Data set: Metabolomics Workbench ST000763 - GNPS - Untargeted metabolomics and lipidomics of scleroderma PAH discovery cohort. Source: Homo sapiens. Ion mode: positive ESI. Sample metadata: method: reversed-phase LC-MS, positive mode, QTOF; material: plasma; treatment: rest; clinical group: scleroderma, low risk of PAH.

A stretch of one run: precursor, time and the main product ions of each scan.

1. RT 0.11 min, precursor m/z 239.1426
84.078 <0.15> 105.029 <0.43> 127.045 <0.27> 128.029 <0.12> 154.080 <0.12> 155.039 <0.26> 163.068 <1.00> 170.072 <0.18> 197.085 <0.59> 197.130 <0.24>

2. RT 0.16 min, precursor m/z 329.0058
88.114 <0.07> 98.985 <1.00> 102.128 <0.06> 162.929 <0.06> 174.993 <0.42> 176.989 <0.28> 251.000 <0.17> 252.997 <0.48> 312.322 <0.07> 329.005 <0.99>

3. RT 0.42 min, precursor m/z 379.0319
149.069 <0.01> 166.087 <0.01> 167.039 <0.01> 297.140 <0.01> 319.086 <0.07> 326.218 <0.01> 341.077 <0.05> 343.077 <0.01> 361.102 <0.01> 379.033 <1.00>

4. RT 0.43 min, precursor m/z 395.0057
114.892 <0.03> 281.052 <0.01> 296.923 <0.01> 297.153 <0.01> 313.129 <0.02> 357.050 <0.03> 359.046 <0.01> 377.267 <0.03> 378.199 <0.02> 395.005 <1.00>

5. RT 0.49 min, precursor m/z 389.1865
88.114 <0.02> 105.071 <0.29> 106.074 <0.19> 107.078 <0.05> 121.064 <0.03> 129.052 <0.04> 353.253 <0.04> 372.235 <0.04> 372.324 <0.05> 389.189 <1.00>

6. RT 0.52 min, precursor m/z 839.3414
425.136 <0.40> 453.166 <1.00> 839.337 <0.12>

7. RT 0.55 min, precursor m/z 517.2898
60.083 <0.02> 102.128 <1.00> 103.087 <0.04> 103.131 <0.31>

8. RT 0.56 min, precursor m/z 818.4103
119.086 <0.11> 135.080 <0.03> 267.123 <0.02> 281.138 <0.06> 387.179 <0.29> 404.206 <0.17> 415.211 <1.00> 432.238 <0.48> 818.409 <0.25>

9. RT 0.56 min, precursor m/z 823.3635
409.162 <0.24> 437.193 <1.00> 823.363 <0.33>

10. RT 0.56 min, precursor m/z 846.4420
119.086 <0.14> 135.081 <0.07> 281.138 <0.15> 295.118 <0.05> 397.201 <0.05> 415.210 <1.00> 432.237 <0.51> 846.438 <0.17>

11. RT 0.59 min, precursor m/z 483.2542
69.048 <0.21> 119.086 <0.10> 135.079 <0.06> 415.215 <0.26> 429.340 <0.03> 430.345 <0.02> 447.348 <0.10> 448.334 <0.05> 465.363 <0.04> 483.252 <1.00>

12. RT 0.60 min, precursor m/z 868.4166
453.166 <1.00> 454.170 <0.99>
